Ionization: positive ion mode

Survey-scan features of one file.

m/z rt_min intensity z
258.873 18.63 7.0e1 -
491.743 18.63 5.5e1 -
490.740 18.63 5.3e1 -
117.935 18.63 4.1e1 -
188.979 18.63 2.9e1 -
117.980 18.63 2.6e1 -
454.727 18.63 2.3e1 -
378.839 18.64 5.3e1 -
296.864 18.64 2.8e1 -
400.740 18.64 2.4e1 -
185.984 18.65 4.1e1 -
409.748 18.65 2.9e1 -
403.745 18.65 4.4e1 -
337.814 18.66 3.5e1 -
138.972 18.66 3.5e1 -
289.885 18.66 2.8e1 -
495.751 18.67 2.7e1 -
125.964 18.68 5.2e1 -
300.861 18.68 4.7e1 -
407.759 18.68 3.1e1 -
223.064 18.68 2.9e1 -
188.975 18.68 2.8e1 -
546.661 18.68 2.5e1 -
403.733 18.69 3.6e1 -
360.818 18.69 2.3e1 -
342.812 18.70 5.9e1 -
300.868 18.70 4.4e1 -
256.856 18.70 3.6e1 -
301.861 18.70 2.7e1 -
386.834 18.71 7.9e1 -
385.835 18.71 7.1e1 -
341.813 18.71 6.3e1 -
377.844 18.71 3.8e1 -
490.742 18.71 3.8e1 -
336.815 18.71 3.0e1 -
338.813 18.71 2.8e1 -
340.807 18.72 3.3e1 -
347.898 18.73 2.9e1 -
149.933 18.74 4.8e1 -
399.747 18.74 2.7e1 -
339.812 18.75 5.8e1 -
246.860 18.75 5.2e1 -
343.810 18.76 4.8e1 -
161.969 18.76 4.2e1 -
117.979 18.76 3.6e1 -
185.985 18.76 3.6e1 -
287.888 18.76 4.2e1 -
344.809 18.76 4.2e1 -
340.812 18.76 3.7e1 -
493.740 18.76 3.7e1 -
155.970 18.77 2.4e1 -
117.957 18.78 4.9e1 -
177.054 18.78 3.9e1 -
402.741 18.78 3.7e1 -
188.978 18.78 3.3e1 -
223.061 18.78 2.8e1 -
379.836 18.79 4.3e1 -
147.942 18.80 7.0e1 -
257.846 18.80 3.6e1 -
149.026 18.80 2.6e1 -
253.849 18.80 2.5e1 -
487.740 18.81 5.8e1 -
377.836 18.82 3.7e1 -
223.063 18.82 3.5e1 -
126.965 18.82 2.8e1 -
347.907 18.82 2.4e1 -
301.850 18.83 2.6e1 -
178.987 18.83 2.3e1 -
297.077 18.84 5.2e1 -
287.882 18.84 3.9e1 -
156.967 18.84 2.9e1 -
343.890 18.84 2.2e1 -
144.963 18.85 3.9e1 -
377.844 18.86 3.2e1 -
401.741 18.86 2.7e1 -
446.728 18.86 2.4e1 -
409.755 18.86 2.3e1 -
385.840 18.87 5.4e1 -
360.825 18.87 2.6e1 -
339.809 18.87 6.2e1 -
281.049 18.87 5.5e1 -
140.953 18.87 5.0e1 -
259.856 18.87 4.2e1 -
300.864 18.87 3.8e1 -
433.740 18.87 2.5e1 -
223.987 18.88 2.4e1 -
386.834 18.89 5.9e1 -
116.953 18.89 5.5e1 -
302.862 18.89 2.7e1 -
250.855 18.89 2.3e1 -
117.937 18.90 4.0e1 -
403.745 18.90 3.2e1 -
256.856 18.90 3.1e1 -
482.713 18.91 2.4e1 -
149.938 18.92 4.6e1 -
102.966 18.92 2.3e1 -
116.951 18.93 4.5e1 -
125.966 18.93 5.3e1 -
381.836 18.93 5.0e1 -
344.811 18.93 4.8e1 -
117.957 18.93 3.6e1 -
223.984 18.93 2.3e1 -
253.856 18.93 2.3e1 -
380.841 18.94 6.8e1 -
343.814 18.94 5.1e1 -
339.815 18.94 5.1e1 -
404.738 18.94 2.6e1 -
289.885 18.95 2.5e1 -
340.807 18.96 3.0e1 -
306.889 18.96 2.5e1 -
362.825 18.96 2.5e1 -
135.941 18.96 2.5e1 -
388.838 18.97 3.9e1 -
345.808 18.98 4.8e1 -
117.934 18.98 4.7e1 -
357.818 18.98 2.4e1 -
297.861 18.98 2.3e1 -
341.810 18.98 6.1e1 -
302.856 18.98 2.6e1 -
486.743 18.98 2.3e1 -
487.744 18.99 4.5e1 -
223.060 18.99 4.5e1 -
338.814 18.99 3.4e1 -
377.836 19.00 3.5e1 -
336.813 19.00 3.1e1 -
261.856 19.00 2.5e1 -
385.835 19.01 5.5e1 -
340.812 19.01 4.6e1 -
256.851 19.01 2.7e1 -
403.748 19.03 3.2e1 -
359.824 19.03 2.3e1 -
116.954 19.04 4.9e1 -
343.808 19.04 4.6e1 -
246.862 19.04 3.5e1 -
336.819 19.04 3.1e1 -
156.965 19.04 2.7e1 -
263.859 19.04 2.6e1 -
452.719 19.04 2.4e1 -
126.965 19.04 2.7e1 -
302.849 19.05 3.2e1 -
493.738 19.05 2.7e1 -
386.832 19.06 4.9e1 -
489.746 19.06 3.8e1 -
337.815 19.06 3.7e1 -
185.987 19.06 3.4e1 -
387.834 19.06 2.4e1 -
357.824 19.07 2.6e1 -
188.972 19.07 2.5e1 -
402.749 19.07 2.4e1 -
149.025 19.08 3.1e1 -
298.855 19.09 2.7e1 -
257.854 19.09 2.6e1 -
344.806 19.09 4.3e1 -
258.882 19.09 3.3e1 -
486.718 19.09 2.5e1 -
380.837 19.10 7.2e1 -
117.959 19.10 4.5e1 -
347.810 19.10 3.2e1 -
339.818 19.11 4.8e1 -
161.967 19.11 4.4e1 -
146.955 19.11 3.7e1 -
183.962 19.11 2.9e1 -
188.977 19.11 2.5e1 -
343.808 19.12 4.3e1 -
298.860 19.13 2.5e1 -
100.959 19.13 2.5e1 -
223.064 19.14 4.0e1 -
384.841 19.14 5.8e1 -
339.811 19.14 5.4e1 -
281.052 19.14 5.1e1 -
159.968 19.14 5.0e1 -
256.858 19.14 2.6e1 -
285.838 19.14 2.3e1 -
338.811 19.16 3.1e1 -
140.953 19.17 4.7e1 -
298.854 19.17 3.1e1 -
117.982 19.17 2.7e1 -
258.874 19.18 4.5e1 -
378.838 19.18 3.1e1 -
485.737 19.18 2.6e1 -
446.730 19.19 2.7e1 -
343.811 19.20 5.3e1 -
379.835 19.20 3.5e1 -
388.831 19.20 2.8e1 -
306.888 19.20 2.5e1 -
357.824 19.20 2.3e1 -
142.993 19.20 6.8e1 -
131.932 19.20 2.3e1 -
138.972 19.20 2.3e1 -
495.727 19.21 3.0e1 -
298.081 19.21 2.9e1 -
259.850 19.21 2.9e1 -
281.850 19.21 2.7e1 -
253.860 19.21 2.4e1 -
300.857 19.22 3.2e1 -
447.741 19.22 2.3e1 -
385.838 19.23 4.8e1 -
336.815 19.23 2.7e1 -
195.914 19.23 2.3e1 -
344.809 19.24 4.5e1 -
